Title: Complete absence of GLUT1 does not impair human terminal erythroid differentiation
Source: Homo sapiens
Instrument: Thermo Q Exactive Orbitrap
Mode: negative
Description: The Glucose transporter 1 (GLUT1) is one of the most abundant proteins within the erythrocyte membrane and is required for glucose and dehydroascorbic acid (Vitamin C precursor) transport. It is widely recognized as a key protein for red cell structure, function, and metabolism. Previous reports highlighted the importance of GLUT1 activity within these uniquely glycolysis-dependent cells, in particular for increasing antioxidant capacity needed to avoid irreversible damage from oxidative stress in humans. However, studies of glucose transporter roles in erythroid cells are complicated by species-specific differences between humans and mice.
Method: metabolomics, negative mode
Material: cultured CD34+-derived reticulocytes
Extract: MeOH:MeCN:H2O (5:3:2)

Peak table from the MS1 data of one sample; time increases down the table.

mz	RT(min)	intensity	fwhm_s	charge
231.0215	1.36	1.6e3	5	-
241.0625	1.36	1.3e3	11	-
146.9955	1.38	2.3e3	3	-
178.8873	1.38	1.1e3	4	-
116.9711	1.39	2.2e4	19	-
187.0967	1.39	7.4e3	7	-
93.0331	1.39	5.7e3	6	-
186.1126	1.39	3.3e3	3	-
193.9260	1.39	1.7e3	5	-
111.0437	1.39	1.5e3	6	-
306.0763	1.39	1.3e3	4	-
134.9718	1.40	1.0e4	30	-
150.9369	1.40	2.0e3	16	-
246.9298	1.40	1.5e3	6	-
132.9451	1.41	1.8e3	8	-
224.0320	1.41	1.5e3	16	-
164.9434	1.41	1.4e3	2	-
194.8761	1.41	1.9e3	4	-
138.9976	1.41	1.8e3	4	-
184.9373	1.41	1.4e3	3	-
180.9214	1.41	1.3e3	6	-
210.9308	1.41	1.3e3	5	-
90.9698	1.42	9.5e3	16	-
186.0633	1.42	2.2e3	26	-
351.2029	1.42	1.6e3	5	-
91.0282	1.42	1.4e3	12	-
228.0298	1.43	1.7e3	17	-
655.1602	1.43	1.6e3	8	-
326.8515	1.43	1.4e3	5	-
74.9922	1.44	5.4e3	14	-
176.9350	1.44	2.3e3	26	-
143.0337	1.44	2.1e3	3	-
264.9518	1.44	1.5e3	7	-
165.0183	1.44	1.4e3	3	-
730.1789	1.44	1.3e3	3	-
150.8884	1.45	1.1e4	4	-
158.8920	1.45	5.6e3	51	-
118.8983	1.45	4.2e3	4	-
152.8854	1.45	4.0e3	9	-
191.1069	1.45	2.1e3	2	-
239.8710	1.45	1.8e3	14	-
196.9428	1.45	1.5e3	11	-
120.8954	1.46	2.3e3	28	-
223.9766	1.46	1.5e3	7	-
316.8901	1.46	1.5e3	3	-
282.9359	1.46	1.5e3	10	-
286.9373	1.46	1.4e3	3	-
222.9147	1.47	3.3e3	18	-
263.1036	1.47	3.3e3	5	-
138.8887	1.47	2.0e3	16	-
278.9030	1.47	1.6e3	5	-
121.9142	1.47	1.2e3	3	-
156.9421	1.47	3.6e3	16	-
146.9956	1.47	3.3e3	5	-
234.8718	1.47	2.6e3	12	-
198.9532	1.47	2.2e3	13	-
152.9700	1.47	1.9e3	25	-
227.0020	1.47	1.7e3	18	-
92.9584	1.47	1.5e3	4	-
138.9092	1.48	5.5e3	54	-
95.9787	1.48	4.0e3	14	-
132.9221	1.48	3.9e3	10	-
147.0188	1.48	2.6e3	34	-
125.0594	1.48	2.1e3	5	-
118.9314	1.48	2.0e3	4	-
304.9179	1.48	1.8e3	12	-
214.9390	1.48	1.8e3	5	-
280.9569	1.48	1.7e3	4	-
116.0703	1.48	1.4e3	4	-
171.0145	1.48	1.1e3	5	-
135.8935	1.49	1.7e4	28	-
114.9326	1.49	1.5e4	24	-
177.8590	1.49	1.7e3	9	-
174.8599	1.49	1.7e3	4	-
136.8903	1.50	5.2e4	28	-
137.8906	1.50	7.2e3	25	-
240.8705	1.50	4.5e3	9	-
121.9426	1.50	3.5e3	4	-
210.9581	1.50	2.9e3	15	-
200.8887	1.50	2.1e3	8	-
111.0437	1.50	2.1e3	9	-
667.1412	1.50	2.0e3	14	-
152.9439	1.50	2.0e3	7	-
445.0847	1.50	1.8e3	5	-
178.8579	1.50	1.6e3	9	-
118.9406	1.50	1.4e3	16	-
153.0910	1.50	1.4e3	4	-
138.9282	1.50	1.3e3	5	-
141.0544	1.50	1.1e3	6	-
117.0030	1.51	1.2e4	18	-
74.9922	1.51	5.6e3	10	-
180.9651	1.51	3.9e3	19	-
198.9651	1.51	1.9e3	13	-
150.9529	1.51	1.5e3	13	-
236.8871	1.51	1.3e3	6	-
209.0037	1.51	1.2e3	4	-
166.0500	1.51	1.2e3	3	-
208.0609	1.52	5.3e3	4	-
108.9360	1.52	2.8e3	9	-
180.8586	1.52	2.5e3	31	-
174.9973	1.52	2.1e3	14	-
178.9776	1.52	2.0e3	10	-
449.0433	1.52	1.7e3	10	-
98.9704	1.52	1.5e3	8	-
176.9594	1.52	1.4e3	7	-
184.9151	1.52	1.4e3	4	-
212.9164	1.52	1.3e3	4	-
148.9607	1.52	1.1e3	5	-
132.9805	1.53	1.2e4	25	-
236.9919	1.53	5.2e3	17	-
238.8697	1.53	2.9e3	38	-
160.0146	1.53	2.1e3	21	-
304.9643	1.53	1.9e3	4	-
196.9349	1.53	2.7e3	28	-
192.9576	1.53	2.3e3	31	-
125.0230	1.54	2.5e3	9	-
262.9075	1.54	2.0e3	4	-
210.9308	1.54	1.9e3	10	-
246.9298	1.54	1.5e3	4	-
150.9465	1.55	4.3e3	44	-
156.9976	1.55	1.6e3	11	-
108.8982	1.55	1.4e3	4	-
190.9714	1.55	1.1e3	3	-
132.8989	1.56	8.2e3	31	-
134.9591	1.56	2.2e3	24	-
172.8851	1.56	2.2e3	8	-
138.8887	1.56	1.9e3	7	-
118.9274	1.56	1.9e3	4	-
142.9800	1.56	1.3e3	5	-
104.9836	1.56	1.2e3	4	-
194.9809	1.57	3.4e3	8	-
168.9098	1.57	2.9e3	11	-
161.0346	1.57	2.5e3	26	-
224.9735	1.57	2.3e3	23	-
231.0216	1.57	2.0e3	3	-
114.0546	1.57	1.6e3	6	-
176.9796	1.57	1.4e3	5	-
641.1272	1.57	1.3e3	4	-
198.9310	1.57	1.3e3	4	-
172.0223	1.58	2.6e3	9	-
171.0265	1.58	1.8e3	8	-
130.0496	1.58	1.6e3	6	-
231.1751	1.58	1.3e3	3	-
119.9456	1.59	9.1e3	50	-
746.1383	1.59	3.5e3	10	-
210.9209	1.59	2.8e3	16	-
180.9572	1.59	2.7e3	28	-
147.0269	1.59	2.4e3	12	-
161.0115	1.59	2.2e3	17	-
803.1068	1.59	1.9e3	8	-
196.9427	1.59	1.7e3	3	-
655.1595	1.59	1.7e3	4	-
168.9477	1.59	1.6e3	13	-
149.0232	1.59	1.4e3	4	-
187.0090	1.59	5.9e4	26	-
202.9867	1.59	5.6e4	44	-
159.0138	1.59	1.4e4	27	-
72.9915	1.59	3.0e3	10	-
96.9759	1.59	2.4e3	40	-
260.9415	1.59	2.0e3	5	-
178.9649	1.59	2.0e3	7	-
156.9073	1.59	1.7e3	10	-
261.0256	1.59	1.5e3	3	-
132.9451	1.59	1.4e3	4	-
121.9426	1.60	4.4e3	5	-
146.9957	1.60	3.9e3	10	-
78.9173	1.60	3.5e3	8	-
119.0336	1.60	2.4e3	8	-
286.9373	1.60	2.2e3	6	-
212.9861	1.60	2.1e3	42	-
184.9908	1.60	1.8e3	15	-
118.9310	1.60	1.7e3	5	-
152.9148	1.60	1.6e3	9	-
165.0183	1.60	1.5e3	4	-
171.0142	1.60	1.5e3	4	-
173.9565	1.60	1.4e3	8	-
146.0235	1.61	2.2e4	9	-
118.9649	1.61	1.2e4	37	-
143.9902	1.61	5.3e3	52	-
86.0232	1.61	4.2e3	16	-
462.1166	1.61	2.7e3	43	-
196.9049	1.61	2.3e3	21	-
127.0500	1.61	1.4e3	7	-
241.0625	1.61	1.3e3	7	-
164.9687	1.61	1.1e3	5	-
84.9891	1.62	3.3e4	17	-
144.9981	1.62	3.1e4	32	-
68.0126	1.62	6.8e3	9	-
596.1013	1.62	2.8e3	15	-
118.9272	1.62	2.8e3	8	-
310.9673	1.62	2.1e3	5	-
238.9538	1.62	2.1e3	19	-
177.9850	1.62	1.9e3	6	-
223.9769	1.62	1.8e3	5	-
148.9378	1.62	1.6e3	11	-
143.0188	1.62	1.6e3	4	-
225.1856	1.62	1.5e3	10	-
84.0075	1.62	1.4e3	4	-
139.0024	1.62	1.2e3	4	-
170.9750	1.62	1.1e3	5	-
115.9193	1.63	2.4e4	14	-
189.0066	1.63	8.4e3	25	-
84.0269	1.63	4.2e3	8	-
113.0342	1.63	3.3e3	15	-
82.0282	1.63	2.6e3	8	-
134.0234	1.63	2.3e3	23	-
125.0343	1.63	2.1e3	32	-
640.1290	1.63	1.7e3	12	-
150.8884	1.64	8.7e3	7	-
109.0393	1.64	8.5e3	28	-
235.9733	1.64	5.8e3	20	-
214.9481	1.64	3.1e3	15	-
140.9848	1.64	1.7e3	5	-
235.9787	1.64	1.7e3	6	-
338.9301	1.64	1.5e3	4	-
107.9248	1.64	1.2e3	4	-
217.0025	1.64	3.0e4	24	-
201.0248	1.64	2.9e4	23	-
102.9872	1.64	7.7e3	28	-
521.0828	1.64	3.9e3	12	-
91.9196	1.64	2.1e3	14	-
126.9037	1.64	2.0e3	6	-
250.1447	1.64	1.9e3	9	-
228.2045	1.64	1.9e3	23	-
222.8714	1.64	1.4e3	5	-
302.9523	1.65	2.7e3	4	-
96.0076	1.65	2.5e3	8	-
106.0396	1.66	8.8e3	7	-
236.9709	1.66	7.4e3	15	-
141.0180	1.66	2.6e3	11	-
258.9422	1.66	2.2e3	7	-
123.0550	1.66	2.2e3	9	-
97.0392	1.66	1.8e3	4	-
206.9798	1.66	1.4e3	6	-
359.1254	1.67	5.0e4	2	-
204.1235	1.67	1.6e4	2	-
129.0029	1.67	6.3e3	22	-
254.9970	1.67	4.2e3	18	-
145.9989	1.67	3.9e3	23	-
203.9901	1.67	3.7e3	19	-
213.0553	1.67	2.9e3	2	-
198.9703	1.67	2.8e3	8	-
158.9379	1.67	2.3e3	4	-
157.0495	1.67	2.1e3	4	-
203.1282	1.68	2.0e4	4	-
217.1076	1.68	1.3e4	3	-
271.0701	1.68	9.6e3	2	-
165.0183	1.68	7.7e3	3	-
229.1077	1.68	6.3e3	4	-
350.0405	1.68	6.0e3	2	-
163.0390	1.68	2.8e3	6	-
729.1784	1.68	2.5e3	9	-
220.9649	1.68	2.4e3	7	-
187.0967	1.69	5.7e4	4	-
201.1125	1.69	5.4e4	3	-
486.1894	1.69	3.8e4	2	-
145.0858	1.69	3.8e4	2	-
238.0718	1.69	3.0e4	2	-
155.0702	1.69	2.5e4	3	-
372.1565	1.69	2.2e4	2	-
167.0703	1.69	2.2e4	2	-
215.0919	1.69	1.5e4	3	-
181.0861	1.69	1.0e4	5	-
273.1344	1.69	5.6e3	6	-
199.0605	1.69	5.1e3	2	-
245.1027	1.69	4.6e3	5	-
215.1283	1.70	6.2e4	3	-
231.1234	1.70	6.1e4	2	-
227.0922	1.70	5.2e4	2	-
178.0500	1.70	4.5e4	2	-
361.2234	1.70	4.0e4	2	-
169.0860	1.70	3.9e4	3	-
189.1124	1.70	3.2e4	2	-
135.0439	1.70	3.1e4	3	-
243.1236	1.70	2.1e4	3	-
241.1074	1.70	1.8e4	3	-
195.1020	1.70	1.7e4	4	-
153.0910	1.70	1.6e4	4	-
197.0813	1.70	1.3e4	4	-
317.1143	1.70	1.1e4	2	-
217.1440	1.70	8.4e3	3	-
238.9124	1.70	7.9e3	6	-
137.0959	1.70	4.6e3	3	-
257.1030	1.70	4.2e3	3	-
259.1186	1.70	4.1e3	4	-
159.1016	1.70	6.6e4	3	1
165.0910	1.70	4.9e4	2	-
183.1018	1.70	4.6e4	4	-
225.1128	1.70	4.5e4	2	-
188.0094	1.70	3.1e4	3	-
254.0434	1.70	2.9e4	2	-
213.1127	1.70	2.7e4	3	-
306.0766	1.70	2.4e4	3	-
231.1598	1.70	2.2e4	3	-
504.2539	1.70	1.7e4	2	-
482.1582	1.70	1.7e4	2	-
192.9281	1.70	1.0e4	14	-
287.1501	1.70	9.2e3	3	-
185.0810	1.70	8.8e3	18	-
148.9176	1.70	7.9e3	10	-
273.1709	1.70	7.0e3	4	-
176.9694	1.70	5.7e3	17	-
99.0072	1.70	5.1e3	10	-
79.9557	1.70	5.0e3	3	-
313.1196	1.71	4.9e4	4	-
208.0609	1.71	4.9e4	3	-
183.0038	1.71	4.1e4	2	-
179.0704	1.71	3.9e4	2	-
164.0706	1.71	3.7e4	2	-
214.1443	1.71	2.9e4	2	-
177.0911	1.71	2.9e4	2	-
165.0547	1.71	2.7e4	2	-
135.0802	1.71	2.6e4	2	-
199.0968	1.71	2.5e4	6	-
235.1700	1.71	1.8e4	2	-
234.9755	1.71	1.7e4	22	-
139.1115	1.71	1.5e4	3	-
301.1657	1.71	1.5e4	3	-
283.1551	1.71	1.4e4	4	-
279.0850	1.71	1.3e4	3	-
166.0499	1.71	1.3e4	3	-
255.1235	1.71	1.3e4	4	-
168.1020	1.71	1.3e4	4	-
271.1552	1.71	1.2e4	4	-
183.1381	1.71	1.1e4	3	-
285.1707	1.71	1.1e4	6	-
345.2283	1.71	1.0e4	2	-
222.9761	1.71	9.6e3	28	-
177.9672	1.71	9.5e3	16	-
205.0863	1.71	8.4e3	2	-
151.0753	1.71	8.0e3	5	-
207.1016	1.71	7.5e3	4	-
343.1762	1.71	7.5e3	4	-
149.9357	1.71	7.4e3	13	-
329.1606	1.71	7.0e3	3	-
329.1146	1.71	6.7e3	2	-
150.9877	1.71	6.7e3	2	-
287.1864	1.71	6.5e3	3	-
151.1117	1.71	6.2e3	3	-
144.9222	1.71	5.6e3	10	-
91.9298	1.71	5.5e3	9	-
138.0548	1.71	5.2e3	4	-
299.1498	1.71	4.8e3	4	-
110.0233	1.71	4.7e3	5	-
359.2078	1.71	4.6e3	2	-
278.1843	1.71	4.4e3	4	-
156.0655	1.71	3.2e3	5	-
197.0196	1.72	5.8e4	2	-
149.0596	1.72	5.0e4	2	-
146.9600	1.72	4.4e4	37	-
130.9823	1.72	3.7e4	19	1
115.9193	1.72	3.7e4	18	-
227.1284	1.72	3.5e4	4	-
163.1117	1.72	3.1e4	2	-
127.0751	1.72	2.7e4	3	-
160.9379	1.72	2.5e4	20	-
269.1394	1.72	2.2e4	4	-
200.1285	1.72	2.1e4	3	-
207.1384	1.72	1.9e4	5	-
209.1178	1.72	1.8e4	4	-
223.0969	1.72	1.8e4	3	-
127.1114	1.72	1.6e4	3	-
259.1549	1.72	1.4e4	6	-
90.9320	1.72	1.4e4	17	-
149.0960	1.72	1.1e4	2	-
357.1554	1.72	8.5e3	3	-
179.1068	1.72	8.1e3	4	-
343.2125	1.72	7.5e3	2	-
89.9242	1.72	7.2e3	10	-
159.9381	1.72	6.9e3	7	-
162.9641	1.72	6.3e3	10	-
125.0594	1.72	5.9e3	10	-
193.9259	1.72	5.8e3	11	-
311.1498	1.72	5.5e3	6	-
106.9270	1.72	5.4e3	19	-
226.9656	1.72	5.3e3	13	-
99.0800	1.72	5.1e3	6	-
270.9749	1.72	4.4e3	7	-
102.9320	1.72	3.4e3	7	-
187.1331	1.73	6.1e4	5	-
239.1286	1.73	5.8e4	3	-
253.1443	1.73	4.7e4	3	1
195.1383	1.73	4.1e4	2	-
225.0072	1.73	4.0e4	3	-
206.9439	1.73	1.5e4	16	-
146.9222	1.73	1.4e4	12	-
76.9684	1.73	1.2e4	4	-
162.9333	1.73	8.8e3	22	-
208.9393	1.73	5.7e3	18	-
129.0161	1.73	3.9e3	7	-
156.9982	1.73	3.3e3	5	-
309.1708	1.74	5.1e4	4	1
228.1600	1.74	3.2e4	2	-
315.1815	1.74	2.0e4	3	-
208.9604	1.74	1.1e4	26	-
307.1552	1.74	1.0e4	4	-
153.1273	1.74	8.5e3	5	-
253.1061	1.74	8.0e3	7	-
335.1016	1.74	7.2e3	2	-
136.9311	1.74	4.4e3	6	-
